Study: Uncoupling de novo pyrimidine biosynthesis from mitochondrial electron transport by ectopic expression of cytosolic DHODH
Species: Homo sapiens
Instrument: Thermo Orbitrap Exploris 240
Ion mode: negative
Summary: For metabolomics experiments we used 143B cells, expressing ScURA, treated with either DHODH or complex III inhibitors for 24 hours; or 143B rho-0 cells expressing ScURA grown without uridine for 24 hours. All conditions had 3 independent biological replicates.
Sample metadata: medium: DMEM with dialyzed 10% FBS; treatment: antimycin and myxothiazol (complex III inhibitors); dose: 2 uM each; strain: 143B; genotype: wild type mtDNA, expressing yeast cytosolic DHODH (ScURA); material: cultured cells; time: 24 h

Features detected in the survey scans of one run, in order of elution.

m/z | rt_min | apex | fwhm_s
293.176 | 18.82 | 2.1e5 | 13
430.992 | 18.82 | 1.8e5 | 7
236.931 | 18.83 | 2.1e5 | 8
166.994 | 18.83 | 2.0e5 | 9
224.916 | 18.87 | 2.1e5 | 8
85.030 | 18.87 | 2.0e5 | 25
400.867 | 18.91 | 2.7e5 | 28
290.029 | 18.91 | 1.6e5 | 7
60.987 | 18.93 | 7.0e5 | 12
213.150 | 18.93 | 1.1e5 | 7
61.005 | 18.95 | 2.0e5 | 12
310.878 | 18.95 | 1.6e5 | 10
98.967 | 18.95 | 1.5e5 | 19
213.186 | 18.95 | 1.4e5 | 8
162.960 | 18.96 | 5.4e5 | 81
204.913 | 18.96 | 3.0e5 | 10
221.155 | 18.96 | 2.0e5 | 9
115.076 | 18.98 | 1.8e5 | 23
206.047 | 18.99 | 2.3e5 | 9
122.968 | 19.03 | 4.1e5 | 15
199.134 | 19.03 | 1.8e5 | 18
430.993 | 19.04 | 2.5e5 | 12
60.987 | 19.07 | 6.0e5 | 17
131.071 | 19.07 | 1.9e5 | 4
185.155 | 19.07 | 1.8e5 | 22
162.982 | 19.09 | 2.4e5 | 22
182.964 | 19.11 | 6.4e5 | 47
213.186 | 19.14 | 2.0e5 | 8
89.043 | 19.14 | 2.0e5 | 6
285.271 | 19.16 | 1.8e5 | 18
281.161 | 19.17 | 2.3e5 | 18
205.160 | 19.19 | 2.2e5 | 15
143.108 | 19.19 | 1.7e5 | 22
199.134 | 19.19 | 1.7e5 | 15
84.009 | 19.20 | 3.1e5 | 19
140.978 | 19.22 | 3.3e5 | 37
68.996 | 19.22 | 2.5e5 | 21
87.045 | 19.24 | 2.4e5 | 10
146.966 | 19.24 | 1.3e5 | 7
312.914 | 19.25 | 2.5e5 | 20
60.986 | 19.30 | 6.7e5 | 14
61.000 | 19.30 | 6.1e5 | 11
185.118 | 19.30 | 2.5e5 | 42
184.968 | 19.30 | 2.1e5 | 17
294.904 | 19.32 | 3.4e5 | 10
235.121 | 19.32 | 2.0e5 | 21
169.098 | 19.32 | 1.7e5 | 10
60.992 | 19.33 | 1.5e6 | 5
60.999 | 19.35 | 5.4e5 | 8
312.011 | 19.35 | 2.2e5 | 12
228.932 | 19.37 | 8.4e5 | 100
85.030 | 19.37 | 2.1e5 | 10
269.249 | 19.37 | 1.9e5 | 7
143.071 | 19.37 | 1.4e5 | 9
60.987 | 19.38 | 8.1e5 | 17
199.000 | 19.38 | 2.5e5 | 36
281.249 | 19.43 | 3.3e5 | 44
400.867 | 19.43 | 2.7e5 | 6
221.155 | 19.43 | 1.5e5 | 11
74.025 | 19.43 | 1.3e5 | 6
226.862 | 19.48 | 5.9e5 | 33
98.967 | 19.48 | 2.0e5 | 20
94.981 | 19.49 | 5.2e5 | 18
244.906 | 19.49 | 2.7e5 | 90
204.913 | 19.51 | 1.8e5 | 11
311.169 | 19.51 | 1.6e5 | 15
165.041 | 19.54 | 2.6e5 | 12
143.071 | 19.54 | 1.7e5 | 5
297.244 | 19.58 | 2.6e5 | 8
400.867 | 19.59 | 3.0e5 | 8
157.087 | 19.59 | 2.2e5 | 8
89.043 | 19.59 | 1.8e5 | 8
146.966 | 19.59 | 1.7e5 | 10
131.071 | 19.63 | 1.8e5 | 15
60.987 | 19.64 | 6.2e5 | 6
87.045 | 19.64 | 2.0e5 | 26
96.009 | 19.64 | 1.5e5 | 11
129.092 | 19.64 | 1.4e5 | 7
166.994 | 19.64 | 1.3e5 | 15
184.961 | 19.66 | 3.0e5 | 47
184.968 | 19.66 | 2.2e5 | 30
226.864 | 19.69 | 5.1e5 | 19
312.914 | 19.69 | 2.4e5 | 43
143.071 | 19.71 | 2.0e5 | 31
74.025 | 19.71 | 1.3e5 | 7
178.903 | 19.72 | 1.4e5 | 11
87.009 | 19.74 | 2.1e5 | 23
61.000 | 19.76 | 5.7e5 | 12
143.108 | 19.77 | 2.2e5 | 25
204.913 | 19.77 | 1.8e5 | 9
115.076 | 19.82 | 1.8e5 | 19
199.134 | 19.85 | 2.1e5 | 20
185.118 | 19.87 | 1.9e5 | 32
312.011 | 19.88 | 2.5e5 | 60
213.186 | 19.90 | 2.2e5 | 11
334.896 | 19.93 | 3.8e5 | 12
238.128 | 19.95 | 1.8e5 | 9
89.043 | 19.98 | 1.4e5 | 23
205.160 | 20.00 | 2.4e5 | 58
87.045 | 20.00 | 2.0e5 | 10
237.134 | 20.02 | 3.0e5 | 41
377.982 | 20.05 | 1.7e5 | 13
244.906 | 20.06 | 2.1e5 | 7
226.864 | 20.08 | 5.1e5 | 17
94.981 | 20.10 | 4.3e5 | 28
239.140 | 20.10 | 3.2e5 | 45
269.249 | 20.10 | 2.8e5 | 19
60.999 | 20.16 | 7.1e5 | 6
140.978 | 20.16 | 2.9e5 | 18
87.045 | 20.16 | 2.7e5 | 9
165.041 | 20.16 | 2.7e5 | 38
206.047 | 20.16 | 2.6e5 | 16
185.155 | 20.18 | 2.6e5 | 21
166.994 | 20.18 | 1.7e5 | 10
199.134 | 20.19 | 2.0e5 | 6
87.009 | 20.21 | 2.2e5 | 23
281.161 | 20.21 | 2.0e5 | 16
115.076 | 20.21 | 1.8e5 | 29
60.987 | 20.24 | 6.8e5 | 4
128.997 | 20.24 | 3.9e5 | 11
312.914 | 20.24 | 1.9e5 | 9
157.123 | 20.26 | 3.6e5 | 74
235.121 | 20.31 | 2.4e5 | 48
157.087 | 20.31 | 2.2e5 | 43
325.185 | 20.31 | 1.9e5 | 9
268.924 | 20.31 | 1.8e5 | 6
244.906 | 20.32 | 3.0e5 | 6
293.176 | 20.32 | 2.3e5 | 24
61.000 | 20.36 | 5.9e5 | 10
178.903 | 20.36 | 2.3e5 | 13
269.249 | 20.36 | 1.8e5 | 17
285.271 | 20.36 | 1.6e5 | 9
61.000 | 20.39 | 6.6e5 | 7
61.005 | 20.41 | 2.2e5 | 29
129.056 | 20.44 | 2.5e5 | 23
60.009 | 20.45 | 2.1e5 | 31
185.118 | 20.45 | 1.9e5 | 5
60.987 | 20.49 | 7.3e5 | 17
206.047 | 20.49 | 3.6e5 | 30
85.030 | 20.49 | 2.7e5 | 70
206.950 | 20.50 | 2.5e5 | 55
60.981 | 20.50 | 2.1e5 | 24
157.087 | 20.50 | 1.5e5 | 12
60.991 | 20.53 | 1.5e6 | 5
60.991 | 20.53 | 7.5e5 | 9
75.009 | 20.53 | 6.1e5 | 20
60.981 | 20.53 | 2.6e5 | 35
311.169 | 20.53 | 1.7e5 | 23
61.000 | 20.55 | 6.7e5 | 9
87.045 | 20.57 | 2.3e5 | 21
281.161 | 20.57 | 1.9e5 | 20
89.024 | 20.58 | 4.1e5 | 41
293.176 | 20.58 | 2.8e5 | 40
185.118 | 20.58 | 2.1e5 | 12
237.134 | 20.60 | 2.0e5 | 10
244.906 | 20.62 | 1.8e5 | 12
60.999 | 20.63 | 9.3e5 | 4
334.896 | 20.65 | 2.9e5 | 44
143.108 | 20.65 | 2.0e5 | 19
61.000 | 20.66 | 4.8e5 | 8
241.217 | 20.66 | 3.4e5 | 96
162.982 | 20.70 | 2.9e5 | 42
178.903 | 20.73 | 2.3e5 | 13
140.978 | 20.73 | 1.9e5 | 19
131.071 | 20.75 | 1.9e5 | 8
339.199 | 20.75 | 1.8e5 | 17
199.134 | 20.76 | 1.5e5 | 7
60.999 | 20.79 | 7.8e5 | 11
325.185 | 20.79 | 2.3e5 | 20
169.098 | 20.79 | 1.6e5 | 14
213.150 | 20.79 | 1.2e5 | 7
244.906 | 20.81 | 2.1e5 | 7
238.128 | 20.83 | 2.4e5 | 18
269.249 | 20.84 | 2.1e5 | 6
310.878 | 20.86 | 1.4e5 | 6
60.986 | 20.88 | 6.3e5 | 12
60.981 | 20.88 | 2.8e5 | 16
115.076 | 20.88 | 2.0e5 | 21
60.990 | 20.91 | 6.0e5 | 8
87.009 | 20.91 | 2.8e5 | 20
80.012 | 20.91 | 1.6e5 | 13
235.121 | 20.93 | 2.4e5 | 54
166.994 | 20.94 | 2.1e5 | 17
117.019 | 20.96 | 3.2e5 | 8
185.118 | 20.96 | 2.1e5 | 10
297.244 | 20.97 | 2.9e5 | 15
400.867 | 20.97 | 2.1e5 | 15
226.864 | 20.99 | 5.3e5 | 25
312.011 | 20.99 | 2.7e5 | 64
290.029 | 21.01 | 2.7e5 | 8
89.043 | 21.01 | 2.3e5 | 22
430.993 | 21.01 | 1.8e5 | 8
199.000 | 21.02 | 2.6e5 | 126
244.906 | 21.04 | 1.9e5 | 30
311.169 | 21.05 | 2.3e5 | 14
185.155 | 21.05 | 2.0e5 | 11
98.967 | 21.09 | 2.8e5 | 18
205.160 | 21.09 | 1.7e5 | 5
60.009 | 21.10 | 2.6e5 | 30
87.009 | 21.12 | 2.9e5 | 28
169.098 | 21.14 | 2.0e5 | 18
68.996 | 21.15 | 2.4e5 | 24
185.118 | 21.17 | 2.2e5 | 6
115.076 | 21.20 | 2.2e5 | 17
140.978 | 21.22 | 2.5e5 | 7
297.243 | 21.25 | 2.3e5 | 8
146.966 | 21.25 | 2.2e5 | 14
206.950 | 21.28 | 1.9e5 | 15
166.994 | 21.28 | 1.7e5 | 8
325.184 | 21.31 | 1.8e5 | 17
239.140 | 21.33 | 4.1e5 | 26
255.237 | 21.33 | 2.7e5 | 23
98.967 | 21.36 | 2.1e5 | 10
140.978 | 21.36 | 1.9e5 | 9
290.029 | 21.36 | 1.7e5 | 10
269.249 | 21.38 | 2.1e5 | 9
199.134 | 21.38 | 1.9e5 | 15
334.896 | 21.41 | 2.7e5 | 50
293.176 | 21.43 | 2.5e5 | 7
60.009 | 21.46 | 2.2e5 | 9
84.009 | 21.49 | 3.0e5 | 64
165.041 | 21.49 | 2.6e5 | 10
241.217 | 21.51 | 2.9e5 | 17
221.155 | 21.51 | 1.4e5 | 7
61.001 | 21.52 | 5.3e5 | 5
162.982 | 21.52 | 1.7e5 | 6
430.993 | 21.54 | 2.4e5 | 15
400.868 | 21.54 | 2.0e5 | 11
60.999 | 21.56 | 7.7e5 | 13
169.098 | 21.56 | 1.9e5 | 16
60.986 | 21.57 | 7.6e5 | 14
61.005 | 21.57 | 2.3e5 | 32
178.903 | 21.57 | 1.9e5 | 21
60.991 | 21.59 | 1.5e6 | 5
226.864 | 21.62 | 4.7e5 | 15
185.155 | 21.62 | 1.8e5 | 12
146.966 | 21.62 | 1.8e5 | 10
199.134 | 21.62 | 1.7e5 | 8
293.176 | 21.64 | 2.2e5 | 15
297.244 | 21.67 | 2.6e5 | 20
269.248 | 21.69 | 1.5e5 | 15
89.043 | 21.72 | 3.1e5 | 17
294.904 | 21.72 | 2.0e5 | 8
281.249 | 21.73 | 2.7e5 | 58
61.003 | 21.75 | 2.6e5 | 11
61.005 | 21.75 | 1.7e5 | 8
87.009 | 21.78 | 2.1e5 | 26
166.994 | 21.78 | 1.7e5 | 14
60.986 | 21.80 | 6.4e5 | 19
143.071 | 21.80 | 2.3e5 | 10
61.000 | 21.81 | 7.3e5 | 9
281.161 | 21.81 | 2.5e5 | 8
102.064 | 21.81 | 1.7e5 | 8
204.913 | 21.83 | 1.7e5 | 15
297.244 | 21.85 | 2.9e5 | 15
60.009 | 21.91 | 2.5e5 | 71
169.098 | 21.91 | 1.7e5 | 9
199.000 | 21.93 | 2.8e5 | 33
68.996 | 21.93 | 2.1e5 | 23
80.012 | 21.94 | 1.7e5 | 11
237.134 | 21.96 | 3.4e5 | 11
146.966 | 21.96 | 3.1e5 | 11
115.076 | 21.96 | 2.1e5 | 20
244.906 | 21.96 | 1.9e5 | 6
290.029 | 22.01 | 1.8e5 | 5
294.904 | 22.02 | 1.8e5 | 6
60.986 | 22.04 | 7.4e5 | 10
178.903 | 22.04 | 2.5e5 | 26
157.087 | 22.04 | 2.1e5 | 14
143.071 | 22.04 | 1.8e5 | 12
269.249 | 22.07 | 1.9e5 | 15
140.978 | 22.09 | 2.5e5 | 20
143.108 | 22.09 | 2.1e5 | 30
293.176 | 22.10 | 2.1e5 | 19
235.121 | 22.15 | 2.7e5 | 13
169.098 | 22.15 | 1.8e5 | 9
244.906 | 22.19 | 2.2e5 | 5
290.029 | 22.19 | 2.1e5 | 10
162.982 | 22.23 | 2.2e5 | 51
205.160 | 22.25 | 2.5e5 | 14
60.987 | 22.27 | 6.1e5 | 5
226.863 | 22.28 | 5.6e5 | 23
185.118 | 22.28 | 3.2e5 | 36
311.168 | 22.31 | 1.5e5 | 7
87.045 | 22.33 | 2.6e5 | 69
206.950 | 22.33 | 2.0e5 | 21
115.076 | 22.36 | 1.6e5 | 7
237.134 | 22.41 | 2.0e5 | 22
185.155 | 22.41 | 1.5e5 | 18
290.029 | 22.43 | 2.8e5 | 7
60.982 | 22.46 | 3.1e5 | 12
312.011 | 22.48 | 2.2e5 | 15
213.150 | 22.48 | 1.6e5 | 10
122.968 | 22.51 | 3.5e5 | 25
169.098 | 22.51 | 2.1e5 | 28
184.968 | 22.51 | 1.7e5 | 8
241.217 | 22.54 | 2.8e5 | 59
143.108 | 22.54 | 2.5e5 | 11
184.961 | 22.57 | 3.3e5 | 43
204.913 | 22.57 | 1.6e5 | 26
87.009 | 22.59 | 3.0e5 | 11
61.005 | 22.59 | 2.6e5 | 14
166.994 | 22.60 | 1.9e5 | 22
68.996 | 22.64 | 1.9e5 | 11
334.896 | 22.64 | 1.6e5 | 16
115.076 | 22.67 | 2.4e5 | 15
235.121 | 22.67 | 2.2e5 | 15
184.968 | 22.73 | 1.7e5 | 10
293.176 | 22.76 | 3.4e5 | 13
157.087 | 22.76 | 2.5e5 | 39
140.978 | 22.76 | 2.0e5 | 10
60.995 | 22.78 | 9.0e5 | 9
61.000 | 22.81 | 5.7e5 | 10
60.991 | 22.83 | 1.0e6 | 7
226.863 | 22.83 | 5.6e5 | 18
237.134 | 22.84 | 2.2e5 | 15
143.108 | 22.84 | 2.1e5 | 11
98.967 | 22.84 | 1.9e5 | 10
325.184 | 22.84 | 1.5e5 | 9
60.987 | 22.86 | 6.3e5 | 15
334.896 | 22.86 | 1.8e5 | 10
162.982 | 22.88 | 2.6e5 | 12
255.237 | 22.88 | 2.4e5 | 10
122.968 | 22.94 | 1.8e5 | 4
